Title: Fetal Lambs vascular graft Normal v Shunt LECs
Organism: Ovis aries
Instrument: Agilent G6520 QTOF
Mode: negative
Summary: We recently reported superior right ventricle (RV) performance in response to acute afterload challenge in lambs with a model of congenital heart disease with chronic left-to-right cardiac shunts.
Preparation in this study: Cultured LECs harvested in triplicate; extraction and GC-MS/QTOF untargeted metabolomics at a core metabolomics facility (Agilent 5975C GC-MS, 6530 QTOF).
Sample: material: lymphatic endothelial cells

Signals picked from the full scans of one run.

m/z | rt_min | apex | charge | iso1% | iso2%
968.997 | 12.11 | 8.8e2 | - | - | -
204.914 | 12.13 | 1.2e3 | - | - | -
1031.989 | 12.15 | 1.3e3 | - | - | -
410.824 | 12.16 | 1.4e3 | - | - | -
194.938 | 12.16 | 1.4e3 | - | - | -
138.869 | 12.16 | 1.2e3 | - | - | -
180.861 | 12.18 | 1.3e3 | - | - | -
396.838 | 12.18 | 1.1e3 | - | - | -
178.866 | 12.18 | 9.4e2 | - | - | -
284.266 | 12.18 | 9.4e2 | - | - | -
202.987 | 12.23 | 1.1e3 | - | - | -
881.024 | 12.26 | 1.6e3 | - | - | -
408.829 | 12.26 | 1.3e3 | - | - | -
264.928 | 12.26 | 1.0e3 | - | - | -
256.899 | 12.26 | 9.7e2 | - | - | -
263.035 | 12.28 | 1.6e3 | - | - | -
402.792 | 12.28 | 1.0e3 | - | - | -
127.001 | 12.28 | 9.8e2 | - | - | -
254.899 | 12.30 | 1.6e3 | - | - | -
396.218 | 12.30 | 8.6e2 | - | - | -
305.214 | 12.30 | 8.0e2 | - | - | -
396.831 | 12.31 | 1.0e3 | - | - | -
400.799 | 12.35 | 1.2e3 | - | - | -
420.850 | 12.35 | 8.4e2 | - | - | -
235.183 | 12.35 | 8.1e2 | - | - | -
766.012 | 12.40 | 1.1e3 | - | - | -
232.925 | 12.41 | 1.5e3 | - | - | -
235.180 | 12.43 | 9.0e2 | - | - | -
412.824 | 12.45 | 1.2e3 | - | - | -
202.992 | 12.48 | 9.7e2 | - | - | -
978.979 | 12.48 | 8.4e2 | - | - | -
282.252 | 12.50 | 1.2e3 | - | - | -
408.835 | 12.50 | 9.7e2 | - | - | -
247.058 | 12.51 | 8.5e2 | - | - | -
256.901 | 12.55 | 9.6e2 | - | - | -
194.935 | 12.55 | 9.5e2 | - | - | -
422.843 | 12.56 | 1.0e3 | - | - | -
180.861 | 12.58 | 1.0e3 | - | - | -
252.903 | 12.58 | 9.9e2 | - | - | -
232.923 | 12.65 | 1.6e3 | - | - | -
398.807 | 12.65 | 9.3e2 | - | - | -
208.070 | 12.65 | 8.3e2 | - | - | -
894.030 | 12.65 | 8.0e2 | - | - | -
282.251 | 12.68 | 1.2e3 | - | - | -
247.054 | 12.68 | 1.2e3 | - | - | -
156.950 | 12.68 | 9.2e2 | - | - | -
134.980 | 12.70 | 1.2e3 | - | - | -
780.028 | 12.70 | 9.8e2 | - | - | -
400.794 | 12.71 | 1.2e3 | - | - | -
256.897 | 12.73 | 9.9e2 | - | - | -
691.971 | 12.73 | 9.3e2 | - | - | -
249.974 | 12.73 | 8.3e2 | - | - | -
766.008 | 12.75 | 9.9e2 | - | - | -
172.830 | 12.78 | 9.0e2 | - | - | -
396.837 | 12.81 | 1.1e3 | - | - | -
398.813 | 12.83 | 8.2e2 | - | - | -
263.033 | 12.86 | 1.7e3 | - | - | -
605.997 | 12.90 | 1.6e3 | - | - | -
233.045 | 12.90 | 1.2e3 | - | - | -
162.979 | 12.90 | 9.3e2 | - | - | -
199.170 | 12.91 | 1.2e3 | - | - | -
400.797 | 12.91 | 1.1e3 | - | - | -
228.938 | 12.91 | 9.9e2 | - | - | -
424.839 | 12.91 | 8.7e2 | - | - | -
410.832 | 12.93 | 9.6e2 | - | - | -
420.845 | 12.93 | 8.8e2 | - | - | -
174.957 | 12.95 | 1.1e3 | - | - | -
443.227 | 12.96 | 9.5e2 | - | - | -
241.219 | 12.96 | 8.6e2 | - | - | -
204.910 | 13.01 | 1.0e3 | - | - | -
182.965 | 13.01 | 8.6e2 | - | - | -
410.828 | 13.03 | 1.4e3 | - | - | -
262.930 | 13.05 | 1.0e3 | - | - | -
398.806 | 13.05 | 8.7e2 | - | - | -
691.974 | 13.06 | 1.1e3 | - | - | -
414.815 | 13.06 | 8.0e2 | - | - | -
174.058 | 13.08 | 8.1e2 | - | - | -
400.799 | 13.13 | 1.1e3 | - | - | -
204.914 | 13.13 | 1.0e3 | - | - | -
129.091 | 13.13 | 8.7e2 | - | - | -
179.011 | 13.15 | 1.6e3 | - | - | -
706.994 | 13.15 | 1.5e3 | - | - | -
176.993 | 13.16 | 1.4e3 | - | - | -
258.915 | 13.20 | 1.1e3 | - | - | -
177.035 | 13.21 | 1.0e3 | - | - | -
204.912 | 13.21 | 1.0e3 | - | - | -
414.810 | 13.23 | 8.4e2 | - | - | -
402.788 | 13.26 | 9.6e2 | - | - | -
396.834 | 13.26 | 9.6e2 | - | - | -
134.875 | 13.28 | 1.5e3 | - | - | -
162.982 | 13.33 | 9.9e2 | - | - | -
282.250 | 13.35 | 1.3e3 | - | - | -
412.830 | 13.35 | 8.6e2 | - | - | -
202.988 | 13.36 | 9.3e2 | - | - | -
177.038 | 13.36 | 8.2e2 | - | - | -
408.836 | 13.38 | 1.0e3 | - | - | -
394.842 | 13.38 | 8.6e2 | - | - | -
176.045 | 13.40 | 1.5e3 | - | - | -
201.027 | 13.45 | 1.2e3 | - | - | -
202.992 | 13.45 | 8.6e2 | - | - | -
